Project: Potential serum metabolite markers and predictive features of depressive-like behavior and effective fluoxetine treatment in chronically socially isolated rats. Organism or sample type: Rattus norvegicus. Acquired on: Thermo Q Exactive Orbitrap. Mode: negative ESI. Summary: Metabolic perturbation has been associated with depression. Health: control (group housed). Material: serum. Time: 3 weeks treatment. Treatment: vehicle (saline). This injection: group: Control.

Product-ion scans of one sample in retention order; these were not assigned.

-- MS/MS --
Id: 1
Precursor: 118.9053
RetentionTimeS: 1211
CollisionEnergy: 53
m/z,Relative
58.3716,718
58.9879,807
71.5750,801
77.7205,774
90.9721,1000
96.1914,853
112.2564,878

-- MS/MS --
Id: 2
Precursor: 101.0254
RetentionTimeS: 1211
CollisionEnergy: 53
m/z,Relative
52.3816,793
55.0526,628
59.0136,798
73.0299,1000

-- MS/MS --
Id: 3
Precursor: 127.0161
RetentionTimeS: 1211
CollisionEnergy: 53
m/z,Relative
61.3037,215
62.9109,162
69.0501,180
72.3801,187
82.9467,1000
103.1645,208

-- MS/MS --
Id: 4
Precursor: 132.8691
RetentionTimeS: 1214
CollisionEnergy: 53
m/z,Relative
56.8728,76
62.7093,77
65.7882,80
67.9858,86
69.8384,80
75.2147,91
77.4204,86
132.8689,1000

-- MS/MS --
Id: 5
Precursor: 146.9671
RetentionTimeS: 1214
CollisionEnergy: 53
m/z,Relative
54.9451,39
61.9882,1000
67.9028,40
87.9257,69
89.0251,65
90.9721,187
102.9503,73
118.9676,207

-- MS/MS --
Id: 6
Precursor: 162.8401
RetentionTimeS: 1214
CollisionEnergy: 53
m/z,Relative
55.0247,195
156.9675,262
162.8405,1000

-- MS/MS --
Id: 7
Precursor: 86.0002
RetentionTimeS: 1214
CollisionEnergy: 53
m/z,Relative
69.1545,646
70.3464,594
77.6711,577
86.0002,1000

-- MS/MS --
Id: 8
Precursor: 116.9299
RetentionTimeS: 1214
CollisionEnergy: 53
m/z,Relative
71.0502,538
91.9743,366
99.9268,808
116.9300,1000

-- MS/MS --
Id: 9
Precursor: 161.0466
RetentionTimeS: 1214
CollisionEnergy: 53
m/z,Relative
50.9029,841
62.9512,859
80.6615,1000
82.5787,986
150.6609,990

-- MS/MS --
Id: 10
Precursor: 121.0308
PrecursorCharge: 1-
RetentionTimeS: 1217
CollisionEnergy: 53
m/z,Relative
50.0160,143
59.9233,143
107.0955,179
121.0308,1000

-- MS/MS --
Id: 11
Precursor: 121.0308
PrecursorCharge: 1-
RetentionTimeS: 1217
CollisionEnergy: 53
m/z,Relative
61.9882,944
83.2246,483
94.0307,1000

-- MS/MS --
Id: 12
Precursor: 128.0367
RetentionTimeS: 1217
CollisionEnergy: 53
m/z,Relative
66.6288,311
66.8609,328
99.0477,544
105.6985,361
107.3535,353
128.0366,1000

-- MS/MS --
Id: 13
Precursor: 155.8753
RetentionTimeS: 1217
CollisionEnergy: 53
m/z,Relative
52.7106,184
54.4558,257
57.1736,216
57.9755,1000
79.9966,234
122.3007,239
122.5637,225

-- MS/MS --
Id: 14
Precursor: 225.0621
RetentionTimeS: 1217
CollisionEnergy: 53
m/z,Relative
60.5774,734
65.6433,738
80.3539,758
81.6246,829
84.8047,991
91.9757,922
93.0213,745
108.4367,825
142.5428,1000
185.8264,882

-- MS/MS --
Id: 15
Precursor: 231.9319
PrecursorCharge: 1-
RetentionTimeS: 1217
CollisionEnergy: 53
m/z,Relative
83.6688,777
84.6138,920
91.9753,1000

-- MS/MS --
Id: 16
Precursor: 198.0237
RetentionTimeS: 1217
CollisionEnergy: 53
m/z,Relative
50.3845,791
51.8260,728
55.0273,776
68.9953,877
69.6673,951
97.6642,882
124.9984,1000

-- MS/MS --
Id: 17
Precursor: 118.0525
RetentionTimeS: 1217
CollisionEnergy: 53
m/z,Relative
54.7969,776
57.1663,900
59.1096,875
59.8746,843
60.4405,796
64.3486,808
68.6143,828
75.5542,838
81.9567,1000
108.3197,958

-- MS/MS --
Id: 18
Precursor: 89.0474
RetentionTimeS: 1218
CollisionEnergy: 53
m/z,Relative
71.0139,1000
72.9934,187
87.0095,716

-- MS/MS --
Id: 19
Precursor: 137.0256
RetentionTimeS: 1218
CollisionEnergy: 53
m/z,Relative
93.0356,1000
122.1124,281
132.9271,305

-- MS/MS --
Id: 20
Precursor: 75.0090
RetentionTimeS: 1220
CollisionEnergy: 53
m/z,Relative
55.7507,63
62.4781,67
68.3829,62
71.3346,63
75.0091,1000

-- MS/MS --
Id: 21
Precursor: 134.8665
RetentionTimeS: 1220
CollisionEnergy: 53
m/z,Relative
59.9177,90
66.9504,76
86.8727,79
89.0250,96
120.0975,101
134.8670,1000

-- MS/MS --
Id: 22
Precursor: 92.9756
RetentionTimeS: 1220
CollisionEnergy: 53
m/z,Relative
51.9960,1000
76.2571,937

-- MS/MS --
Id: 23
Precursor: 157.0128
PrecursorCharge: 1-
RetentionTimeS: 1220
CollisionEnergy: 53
m/z,Relative
52.4517,190
68.5837,228
89.0251,1000
106.2019,304
113.9604,227
114.0369,244

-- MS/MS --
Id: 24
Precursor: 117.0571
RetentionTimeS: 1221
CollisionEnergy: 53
m/z,Relative
71.0504,584
73.0297,850
91.9753,741
99.9269,1000

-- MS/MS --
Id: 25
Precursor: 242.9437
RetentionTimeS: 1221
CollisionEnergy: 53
m/z,Relative
51.2193,692
54.5677,675
58.3601,835
69.2618,788
77.5615,687
129.1315,808
146.2188,773
188.1900,714
218.4254,1000

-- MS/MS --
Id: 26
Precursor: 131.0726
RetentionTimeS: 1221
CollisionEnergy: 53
m/z,Relative
52.4703,674
53.5052,686
55.5479,591
57.3667,625
59.7843,652
68.1855,631
85.0664,977
86.6579,658
109.7466,737
131.0733,1000

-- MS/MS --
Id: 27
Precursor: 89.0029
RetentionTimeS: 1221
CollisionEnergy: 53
m/z,Relative
71.0140,1000
72.9933,186
87.0095,643

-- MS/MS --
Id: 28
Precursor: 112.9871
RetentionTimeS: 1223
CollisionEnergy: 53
m/z,Relative
59.3831,44
68.9958,1000
73.2845,45
102.8271,49

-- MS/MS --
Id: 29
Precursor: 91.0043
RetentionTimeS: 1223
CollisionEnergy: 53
m/z,Relative
52.6494,781
75.1842,802
81.3537,1000

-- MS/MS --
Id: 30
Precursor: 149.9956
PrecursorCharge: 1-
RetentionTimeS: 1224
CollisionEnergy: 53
m/z,Relative
50.6942,723
97.7051,820
120.6471,1000
136.3712,906

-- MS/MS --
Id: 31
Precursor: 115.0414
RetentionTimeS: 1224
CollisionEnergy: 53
m/z,Relative
50.4877,694
53.1783,733
53.7306,713
65.4515,800
68.7734,831
69.7388,815
96.6175,1000
103.0340,830

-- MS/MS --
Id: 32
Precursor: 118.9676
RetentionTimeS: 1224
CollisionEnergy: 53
m/z,Relative
91.9765,1000
99.4185,753
110.0857,868

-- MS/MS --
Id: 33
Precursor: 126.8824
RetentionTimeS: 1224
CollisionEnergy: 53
m/z,Relative
52.1714,193
82.9465,1000
85.8111,197
88.8890,213
99.5632,200
103.5392,193
104.9789,196
121.6880,224

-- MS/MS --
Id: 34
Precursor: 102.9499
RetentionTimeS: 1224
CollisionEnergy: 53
m/z,Relative
52.2982,207
54.4593,221
57.0345,491
57.6699,211
59.0137,1000
71.4598,220
82.1883,255
86.3915,229

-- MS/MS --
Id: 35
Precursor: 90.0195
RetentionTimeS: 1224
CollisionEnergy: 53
m/z,Relative
56.0571,957
57.3331,823
66.5155,787
67.1107,959
67.2542,813
73.7117,839
76.0582,976
85.7775,1000

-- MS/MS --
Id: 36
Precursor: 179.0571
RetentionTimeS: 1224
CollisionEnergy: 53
m/z,Relative
56.7811,784
73.9089,780
94.4166,954
98.8455,835
114.1776,1000
114.4874,807

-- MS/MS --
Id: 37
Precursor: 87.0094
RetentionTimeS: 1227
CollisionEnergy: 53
m/z,Relative
53.2582,149
63.6704,170
83.1816,169
87.0094,1000

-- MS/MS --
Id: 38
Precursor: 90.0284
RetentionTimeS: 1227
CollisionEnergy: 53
m/z,Relative
52.0196,40
61.9560,38
65.8882,43
70.9143,48
90.0285,1000

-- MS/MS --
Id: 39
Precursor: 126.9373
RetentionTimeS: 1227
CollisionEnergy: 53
m/z,Relative
56.5753,142
69.4319,144
76.4672,124
77.5603,154
82.9465,1000
85.4103,156
87.0120,140
111.5592,138
114.5525,132

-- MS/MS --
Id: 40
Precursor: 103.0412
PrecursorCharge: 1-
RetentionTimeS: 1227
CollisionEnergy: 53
m/z,Relative
57.0343,361
59.0136,1000
63.8997,228
73.0295,513
103.0411,725

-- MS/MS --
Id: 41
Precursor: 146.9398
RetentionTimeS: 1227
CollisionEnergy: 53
m/z,Relative
55.0231,40
61.9883,1000
87.9260,76
89.0253,72
90.9719,120
102.9501,85
113.0237,43
118.9677,151
123.0921,51
132.8446,40

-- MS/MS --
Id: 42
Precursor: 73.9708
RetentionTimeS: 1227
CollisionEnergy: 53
m/z,Relative
51.6351,965
55.4213,1000
63.0514,950
63.1129,920
72.4415,997

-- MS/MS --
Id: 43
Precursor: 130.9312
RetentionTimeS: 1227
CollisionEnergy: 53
m/z,Relative
50.2522,461
76.5138,571
85.0664,1000
88.4996,531
97.3390,507

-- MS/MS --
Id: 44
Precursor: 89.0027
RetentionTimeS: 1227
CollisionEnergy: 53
m/z,Relative
71.0140,1000
87.0094,638

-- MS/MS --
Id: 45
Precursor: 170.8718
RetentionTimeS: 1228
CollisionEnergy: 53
m/z,Relative
50.3907,862
66.2905,907
106.7486,1000
126.8829,995

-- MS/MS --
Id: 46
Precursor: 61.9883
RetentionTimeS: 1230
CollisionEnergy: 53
m/z,Relative
61.9883,1000

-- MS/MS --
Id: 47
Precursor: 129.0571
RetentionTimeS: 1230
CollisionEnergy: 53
m/z,Relative
55.1908,346
59.0197,368
71.5761,436
76.3249,352
82.8472,376
84.9438,1000
91.9752,466

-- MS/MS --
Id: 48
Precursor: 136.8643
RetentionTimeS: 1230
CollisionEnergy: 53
m/z,Relative
50.3367,132
62.7890,159
63.7738,153
69.6826,141
93.0354,790
105.9679,158
136.8639,1000

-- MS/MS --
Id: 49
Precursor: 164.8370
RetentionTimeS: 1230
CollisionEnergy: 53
m/z,Relative
66.0795,484
71.9927,475
85.0508,590
126.0563,493
139.9956,578
152.9913,687
164.8371,1000

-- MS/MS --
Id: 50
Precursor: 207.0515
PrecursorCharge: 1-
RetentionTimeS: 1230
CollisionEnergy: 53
m/z,Relative
64.1357,773
70.1086,729
89.5428,838
95.3163,772
96.1879,700
96.7109,780
97.5316,989
132.2500,884
204.6786,1000

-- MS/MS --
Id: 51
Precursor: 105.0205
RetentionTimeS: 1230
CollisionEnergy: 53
m/z,Relative
55.6359,590
59.0137,624
91.9734,1000

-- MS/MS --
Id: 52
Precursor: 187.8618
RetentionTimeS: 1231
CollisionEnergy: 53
m/z,Relative
54.0822,474
61.9883,1000
71.9458,488
141.8688,749

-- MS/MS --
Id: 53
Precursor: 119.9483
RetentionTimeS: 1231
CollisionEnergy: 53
m/z,Relative
57.8645,151
58.1946,162
61.9882,1000
69.8350,142
79.2921,148
91.9757,159
118.3405,180

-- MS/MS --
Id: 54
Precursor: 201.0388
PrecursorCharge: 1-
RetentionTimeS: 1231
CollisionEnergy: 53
m/z,Relative
61.9263,319
89.0252,1000
91.9784,241
98.9509,294
107.0545,260
138.0215,267

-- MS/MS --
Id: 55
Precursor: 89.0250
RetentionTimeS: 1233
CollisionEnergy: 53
m/z,Relative
71.0140,29
87.0094,21
89.0252,1000

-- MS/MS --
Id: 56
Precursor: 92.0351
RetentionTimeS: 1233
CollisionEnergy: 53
m/z,Relative
50.0032,31
55.0507,36
68.0672,35
92.0353,1000

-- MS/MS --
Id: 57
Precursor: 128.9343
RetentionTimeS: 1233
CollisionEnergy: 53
m/z,Relative
58.2787,311
67.6147,376
81.1794,389
84.9437,1000
87.6022,339

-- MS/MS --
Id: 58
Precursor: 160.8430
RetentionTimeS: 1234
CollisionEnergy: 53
m/z,Relative
73.0296,128
86.9571,109
125.0152,125
157.9878,119
160.8430,1000

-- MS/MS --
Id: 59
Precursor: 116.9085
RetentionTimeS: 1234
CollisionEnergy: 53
m/z,Relative
51.0269,204
73.0296,293
82.9971,261
84.0238,253
99.9268,1000

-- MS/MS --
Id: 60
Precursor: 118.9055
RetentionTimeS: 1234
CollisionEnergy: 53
m/z,Relative
59.8323,984
71.4387,1000
83.1132,862

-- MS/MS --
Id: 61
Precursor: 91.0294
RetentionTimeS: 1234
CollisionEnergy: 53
m/z,Relative
61.3517,283
67.1361,277
73.6266,277
77.9543,289
88.3543,279
91.0296,1000

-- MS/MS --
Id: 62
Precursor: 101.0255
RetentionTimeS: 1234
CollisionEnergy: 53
m/z,Relative
53.6277,671
54.1472,908
58.1795,1000
64.7533,801
64.7802,797
74.8549,976
80.1813,815
88.7083,892
95.5283,850
101.0254,807

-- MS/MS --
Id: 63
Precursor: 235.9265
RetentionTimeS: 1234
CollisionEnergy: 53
m/z,Relative
59.5452,839
66.4552,840
76.6733,867
77.1187,1000
99.5171,836
109.8602,987
112.2468,999
145.7072,849
177.3620,904
183.2003,925

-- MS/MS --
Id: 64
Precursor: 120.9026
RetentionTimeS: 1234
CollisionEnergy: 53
m/z,Relative
53.5852,795
71.3043,902
89.3655,916
108.0232,1000

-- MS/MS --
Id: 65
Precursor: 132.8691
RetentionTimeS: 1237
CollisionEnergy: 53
m/z,Relative
58.9396,64
64.9377,68
70.0447,63
106.1162,89
132.8692,1000

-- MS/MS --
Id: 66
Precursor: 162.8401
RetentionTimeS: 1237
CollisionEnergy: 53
m/z,Relative
51.1356,115
51.6531,142
57.6349,141
57.8184,143
59.0151,136
68.2246,135
82.3540,152
100.7258,165
162.8399,1000

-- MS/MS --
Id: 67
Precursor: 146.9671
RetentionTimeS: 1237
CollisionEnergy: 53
m/z,Relative
61.9883,1000
64.8841,39
87.9260,114
89.0252,95
90.9720,69
102.9497,57
114.0563,42
118.9675,94

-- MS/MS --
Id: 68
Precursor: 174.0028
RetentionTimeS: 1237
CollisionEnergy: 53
m/z,Relative
57.0747,40
61.1227,50
61.9883,1000
71.5126,48
103.7622,58
106.6255,65
109.4052,62

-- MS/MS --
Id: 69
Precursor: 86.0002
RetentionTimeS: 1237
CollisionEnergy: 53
m/z,Relative
61.7374,580
65.7534,450
86.0001,1000

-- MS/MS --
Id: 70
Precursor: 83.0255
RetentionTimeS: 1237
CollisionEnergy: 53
m/z,Relative
67.2955,326
83.0257,1000

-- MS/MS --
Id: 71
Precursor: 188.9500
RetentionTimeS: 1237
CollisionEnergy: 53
m/z,Relative
90.0363,943
107.0590,940
118.9153,904
139.8775,1000

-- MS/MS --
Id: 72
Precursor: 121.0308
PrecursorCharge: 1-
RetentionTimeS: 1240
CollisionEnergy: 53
m/z,Relative
58.6509,103
75.4447,107
92.0276,145
109.1917,128
121.0311,1000

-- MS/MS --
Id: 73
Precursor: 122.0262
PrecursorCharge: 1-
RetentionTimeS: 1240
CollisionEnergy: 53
m/z,Relative
61.9884,1000
94.0307,660
98.0017,423
120.0170,471
122.0262,708

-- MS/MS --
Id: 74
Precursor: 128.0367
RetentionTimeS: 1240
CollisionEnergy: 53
m/z,Relative
95.8842,296
99.0476,479
128.0367,1000

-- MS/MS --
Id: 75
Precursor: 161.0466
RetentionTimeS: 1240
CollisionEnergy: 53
m/z,Relative
59.0074,742
69.9343,866
73.0297,1000

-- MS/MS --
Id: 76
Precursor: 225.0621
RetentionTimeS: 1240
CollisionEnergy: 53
m/z,Relative
51.0627,831
51.5610,856
60.3688,779
70.2560,938
89.2097,959
91.9708,880
91.9765,1000
120.6068,921

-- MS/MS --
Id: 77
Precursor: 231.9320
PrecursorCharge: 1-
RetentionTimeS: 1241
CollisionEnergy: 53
m/z,Relative
60.9733,833
64.0881,839
70.2424,1000
118.5106,837
141.4652,934
192.1572,964
201.6311,917

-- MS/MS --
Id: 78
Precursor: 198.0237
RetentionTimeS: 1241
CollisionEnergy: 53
m/z,Relative
52.3517,817
57.7504,719
65.2181,691
67.2432,621
82.5120,754
91.7898,798
98.7788,1000
127.9193,953
162.3179,733
164.4432,829

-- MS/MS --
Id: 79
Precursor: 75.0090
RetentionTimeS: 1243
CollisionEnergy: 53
m/z,Relative
57.4540,66
70.6424,72
75.0090,1000

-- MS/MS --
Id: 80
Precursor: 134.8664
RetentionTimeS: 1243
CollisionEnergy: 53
m/z,Relative
87.2926,133
87.9471,129
95.1759,100
123.7459,102
134.8666,1000

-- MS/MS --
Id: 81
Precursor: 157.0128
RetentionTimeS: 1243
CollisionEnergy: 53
m/z,Relative
78.0322,182
88.1014,210
89.0250,1000
115.1451,191

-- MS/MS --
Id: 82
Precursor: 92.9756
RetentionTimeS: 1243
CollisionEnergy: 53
m/z,Relative
56.6097,680
56.9424,682
63.7379,1000
74.2628,765
81.8492,969
81.9837,887
87.4345,723
89.5486,836

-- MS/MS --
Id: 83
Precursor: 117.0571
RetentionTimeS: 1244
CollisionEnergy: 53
m/z,Relative
59.9347,256
71.0503,352
73.0300,374
99.9271,1000
117.0563,362

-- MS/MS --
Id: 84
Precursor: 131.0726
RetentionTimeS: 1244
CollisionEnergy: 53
m/z,Relative
50.9626,579
55.9527,672
81.9959,710
82.0751,751
85.0665,1000
109.9744,757

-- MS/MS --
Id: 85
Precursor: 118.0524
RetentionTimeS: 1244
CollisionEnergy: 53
m/z,Relative
54.6764,596
61.5106,794
84.0861,691
99.7124,707
108.4688,754
111.0733,1000

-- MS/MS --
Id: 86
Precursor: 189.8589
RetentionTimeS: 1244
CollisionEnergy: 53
m/z,Relative
68.1849,1000
76.1423,910
90.1059,894
108.5289,985

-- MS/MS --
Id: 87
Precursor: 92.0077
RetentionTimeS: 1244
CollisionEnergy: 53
m/z,Relative
92.0352,1000

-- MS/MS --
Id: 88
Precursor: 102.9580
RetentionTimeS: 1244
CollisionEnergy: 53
m/z,Relative
59.0137,1000
73.0296,551
83.8938,217

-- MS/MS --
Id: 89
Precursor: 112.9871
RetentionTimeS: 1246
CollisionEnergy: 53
m/z,Relative
60.1907,34
68.9958,1000
70.8139,34
86.2660,47

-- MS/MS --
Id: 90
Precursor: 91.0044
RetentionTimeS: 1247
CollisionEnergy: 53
m/z,Relative
88.9156,1000

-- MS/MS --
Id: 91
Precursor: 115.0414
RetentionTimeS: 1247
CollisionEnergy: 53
m/z,Relative
54.0378,870
55.6674,962
59.3836,1000

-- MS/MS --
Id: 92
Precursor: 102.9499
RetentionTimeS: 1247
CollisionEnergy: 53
m/z,Relative
57.0344,423
59.0137,1000
68.8949,267
68.9335,267
73.0296,417
84.0324,279

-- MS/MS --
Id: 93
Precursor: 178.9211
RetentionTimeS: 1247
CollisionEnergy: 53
m/z,Relative
57.9755,1000
85.3054,764
108.5060,688
109.2128,691
163.8354,729

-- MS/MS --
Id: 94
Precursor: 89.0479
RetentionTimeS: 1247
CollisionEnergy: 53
m/z,Relative
71.0140,1000
87.0093,675

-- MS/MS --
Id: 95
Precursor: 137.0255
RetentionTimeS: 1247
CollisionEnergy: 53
m/z,Relative
58.9248,167
71.0673,140
93.0355,1000

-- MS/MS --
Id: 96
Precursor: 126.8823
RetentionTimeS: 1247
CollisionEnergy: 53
m/z,Relative
63.1563,234
82.9468,1000
126.8824,318

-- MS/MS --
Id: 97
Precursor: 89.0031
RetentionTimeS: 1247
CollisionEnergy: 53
m/z,Relative
71.0140,1000
87.0094,586

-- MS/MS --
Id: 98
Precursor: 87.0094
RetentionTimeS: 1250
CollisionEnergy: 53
m/z,Relative
74.0713,250
87.0093,1000

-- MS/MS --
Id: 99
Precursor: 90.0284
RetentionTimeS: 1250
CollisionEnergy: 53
m/z,Relative
64.9917,39
65.8486,34
84.8563,38
86.8181,39
90.0284,1000

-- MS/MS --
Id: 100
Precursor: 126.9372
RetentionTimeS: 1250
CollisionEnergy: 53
m/z,Relative
51.3692,150
55.0902,162
74.4885,172
75.1681,175
82.9466,1000

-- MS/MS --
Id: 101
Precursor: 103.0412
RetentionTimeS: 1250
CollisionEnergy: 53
m/z,Relative
55.9593,244
57.0344,570
59.0137,1000
73.0296,527
103.0412,395

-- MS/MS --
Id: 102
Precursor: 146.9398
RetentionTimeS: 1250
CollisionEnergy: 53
m/z,Relative
61.9883,1000
87.9261,82
89.0250,75
91.9758,38
102.9510,41
109.0624,40
118.9676,84

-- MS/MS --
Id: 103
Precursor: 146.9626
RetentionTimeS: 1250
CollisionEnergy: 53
m/z,Relative
61.9883,1000
87.9260,52
89.0252,75
90.9720,70
102.9501,68
118.9677,53
123.9474,71

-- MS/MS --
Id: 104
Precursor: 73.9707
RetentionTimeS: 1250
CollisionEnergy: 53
m/z,Relative
53.6998,908
54.7442,936
57.6962,996
60.2833,915
60.9478,957
64.2117,989
67.8336,925
68.3544,990
70.0417,1000
70.4995,932

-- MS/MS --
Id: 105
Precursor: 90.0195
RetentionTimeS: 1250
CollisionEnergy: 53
m/z,Relative
51.0807,812
58.9673,787
82.5247,992
88.1875,1000

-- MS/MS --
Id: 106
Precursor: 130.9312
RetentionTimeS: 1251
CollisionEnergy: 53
m/z,Relative
51.6986,381
67.5987,470
85.0665,1000
107.3454,570

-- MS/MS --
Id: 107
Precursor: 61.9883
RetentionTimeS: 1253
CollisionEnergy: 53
m/z,Relative
61.9884,1000

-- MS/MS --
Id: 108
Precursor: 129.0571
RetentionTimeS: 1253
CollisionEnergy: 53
m/z,Relative
84.9438,1000

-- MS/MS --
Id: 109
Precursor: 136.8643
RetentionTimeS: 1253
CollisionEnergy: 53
m/z,Relative
54.0119,123
67.0631,135
93.0356,1000
107.9337,152
133.0149,170
136.8642,897

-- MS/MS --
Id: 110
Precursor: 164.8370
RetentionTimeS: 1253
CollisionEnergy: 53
m/z,Relative
64.1436,345
105.2404,378
111.5722,417
111.6359,429
119.8616,431
146.7245,411
164.8374,1000

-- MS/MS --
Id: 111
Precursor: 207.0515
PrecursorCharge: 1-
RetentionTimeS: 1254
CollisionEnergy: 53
m/z,Relative
57.7297,577
77.5245,744
78.9187,731
89.4122,872
135.5096,1000

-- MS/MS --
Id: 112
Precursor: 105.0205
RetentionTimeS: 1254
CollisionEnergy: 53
m/z,Relative
53.4164,907
59.0137,911
63.4346,962
71.2359,1000
102.8045,946

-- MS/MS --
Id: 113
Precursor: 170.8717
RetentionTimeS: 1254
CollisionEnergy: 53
m/z,Relative
106.0459,981
150.1256,911
164.6668,1000

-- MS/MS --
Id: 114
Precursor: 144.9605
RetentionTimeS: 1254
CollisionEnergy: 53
m/z,Relative
66.5290,803
66.8569,795
68.8585,775
70.2621,732
86.0612,994
90.5726,961
102.4524,815
116.3883,857
117.7358,1000
138.6518,892

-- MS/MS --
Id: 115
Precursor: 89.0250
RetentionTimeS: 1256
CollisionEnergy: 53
m/z,Relative
71.0139,27
87.0094,19
89.0252,1000

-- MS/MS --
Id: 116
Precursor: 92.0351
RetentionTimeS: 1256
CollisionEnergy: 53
m/z,Relative
57.4260,30
66.1316,37
69.4988,35
84.2776,36
92.0354,1000

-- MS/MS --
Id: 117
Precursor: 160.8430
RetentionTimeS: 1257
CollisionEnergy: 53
m/z,Relative
68.0278,214
81.8852,212
132.1261,239
160.8438,1000

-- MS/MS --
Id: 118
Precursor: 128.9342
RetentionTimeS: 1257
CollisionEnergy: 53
m/z,Relative
51.1578,368
52.6283,397
52.7890,434
61.4302,365
63.2936,417
69.7826,416
84.9436,1000
89.5814,467
